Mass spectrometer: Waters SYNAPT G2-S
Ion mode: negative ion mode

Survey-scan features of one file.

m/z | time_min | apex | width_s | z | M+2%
599.316 | 13.02 | 1.8e2 | 9 | - | -
313.108 | 13.04 | 2.0e2 | 18 | - | -
406.852 | 13.04 | 2.0e2 | 10 | - | -
196.027 | 13.04 | 1.9e2 | 11 | - | -
269.043 | 13.04 | 1.6e2 | 11 | - | -
378.006 | 13.04 | 1.6e2 | 11 | - | -
235.101 | 13.04 | 1.5e2 | 20 | - | -
335.224 | 13.04 | 1.4e2 | 12 | - | -
919.706 | 13.06 | 2.2e2 | 26 | - | -
383.149 | 13.06 | 2.1e2 | 8 | - | -
225.054 | 13.08 | 2.6e2 | 21 | - | -
805.615 | 13.08 | 2.2e2 | 12 | - | -
552.856 | 13.08 | 2.1e2 | 16 | - | -
416.993 | 13.08 | 1.6e2 | 5 | - | -
568.826 | 13.09 | 2.6e2 | 18 | - | -
214.999 | 13.09 | 2.1e2 | 5 | - | -
491.356 | 13.11 | 3.1e2 | 10 | - | -
155.952 | 13.11 | 1.3e2 | 7 | - | -
339.124 | 13.13 | 2.2e2 | 22 | - | -
254.905 | 13.13 | 2.0e2 | 15 | - | -
877.663 | 13.13 | 1.7e2 | 9 | - | -
779.500 | 13.13 | 1.1e2 | 10 | - | -
441.249 | 13.14 | 3.1e2 | 16 | - | -
424.975 | 13.14 | 2.1e2 | 22 | - | -
299.258 | 13.14 | 2.0e2 | 18 | - | -
377.244 | 13.14 | 2.0e2 | 8 | - | -
474.838 | 13.14 | 1.8e2 | 7 | - | -
466.306 | 13.16 | 1.8e2 | 18 | - | -
170.944 | 13.16 | 1.8e2 | 5 | - | -
425.255 | 13.18 | 2.5e2 | 10 | - | -
691.529 | 13.18 | 2.3e2 | 13 | - | -
292.986 | 13.18 | 1.6e2 | 28 | - | -
184.097 | 13.18 | 1.6e2 | 17 | - | -
196.947 | 13.18 | 1.3e2 | 17 | - | -
667.510 | 13.21 | 1.9e2 | 22 | - | -
204.124 | 13.21 | 1.4e2 | 9 | - | -
236.961 | 13.22 | 2.5e2 | 6 | - | -
307.194 | 13.24 | 2.9e2 | 17 | - | -
119.946 | 13.24 | 1.4e2 | 8 | - | -
710.745 | 13.24 | 1.2e2 | 6 | - | -
326.186 | 13.26 | 3.0e2 | 19 | - | -
333.134 | 13.26 | 2.8e2 | 7 | - | -
354.143 | 13.26 | 2.5e2 | 13 | - | -
382.177 | 13.26 | 2.0e2 | 8 | - | -
354.202 | 13.28 | 1.7e2 | 10 | - | -
114.934 | 13.29 | 2.5e2 | 12 | - | -
172.991 | 13.29 | 2.1e2 | 10 | - | -
429.027 | 13.41 | 2.9e2 | 9 | - | -
200.881 | 13.42 | 2.9e2 | 5 | - | -
333.894 | 13.42 | 2.3e2 | 15 | - | -
440.813 | 13.44 | 2.2e2 | 8 | - | -
145.930 | 13.46 | 2.3e2 | 4 | - | -
121.030 | 13.48 | 2.7e2 | 10 | - | -
164.836 | 13.48 | 2.6e2 | 5 | - | -
157.930 | 13.48 | 2.2e2 | 17 | - | -
570.717 | 13.48 | 2.2e2 | 7 | - | -
492.741 | 13.48 | 1.8e2 | 8 | - | -
128.878 | 13.49 | 3.2e2 | 11 | - | -
138.907 | 13.49 | 3.2e2 | 8 | - | -
440.759 | 13.49 | 3.0e2 | 12 | - | -
199.006 | 13.49 | 2.9e2 | 4 | - | -
420.783 | 13.49 | 2.2e2 | 9 | - | -
166.925 | 13.49 | 2.2e2 | 15 | - | -
470.809 | 13.49 | 2.0e2 | 11 | - | -
472.759 | 13.51 | 3.0e2 | 7 | - | -
252.829 | 13.51 | 3.0e2 | 7 | - | -
371.847 | 13.51 | 3.0e2 | 11 | - | -
630.718 | 13.51 | 3.0e2 | 7 | - | -
293.833 | 13.51 | 2.4e2 | 6 | - | -
195.904 | 13.51 | 2.3e2 | 14 | - | -
248.863 | 13.51 | 1.8e2 | 6 | - | -
481.788 | 13.53 | 2.9e2 | 7 | - | -
144.943 | 13.53 | 2.8e2 | 14 | - | -
325.832 | 13.53 | 2.7e2 | 7 | - | -
602.712 | 13.53 | 2.7e2 | 8 | - | -
259.872 | 13.53 | 2.5e2 | 9 | - | -
250.839 | 13.53 | 2.4e2 | 14 | - | -
596.768 | 13.53 | 2.1e2 | 9 | - | -
101.952 | 13.53 | 1.6e2 | 11 | - | -
231.931 | 13.54 | 3.1e2 | 15 | - | -
136.863 | 13.54 | 3.0e2 | 9 | - | -
622.702 | 13.54 | 2.9e2 | 13 | - | -
152.895 | 13.54 | 2.7e2 | 26 | - | -
297.826 | 13.54 | 2.5e2 | 20 | - | -
135.971 | 13.54 | 2.2e2 | 12 | - | -
576.733 | 13.54 | 2.2e2 | 7 | - | -
476.807 | 13.54 | 1.8e2 | 9 | - | -
342.851 | 13.54 | 1.4e2 | 7 | - | -
409.981 | 13.54 | 1.3e2 | 18 | - | -
570.708 | 13.54 | 1.2e2 | 8 | - | -
316.869 | 13.57 | 3.0e2 | 29 | - | -
557.901 | 13.57 | 3.0e2 | 9 | - | -
344.829 | 13.57 | 2.2e2 | 7 | - | -
100.953 | 13.57 | 2.1e2 | 15 | - | -
488.804 | 13.57 | 1.5e2 | 9 | - | -
261.870 | 13.57 | 1.5e2 | 5 | - | -
492.768 | 13.57 | 1.2e2 | 6 | - | -
192.910 | 13.59 | 2.5e2 | 15 | - | -
132.905 | 13.59 | 2.4e2 | 15 | - | -
311.832 | 13.61 | 3.2e2 | 4 | - | -
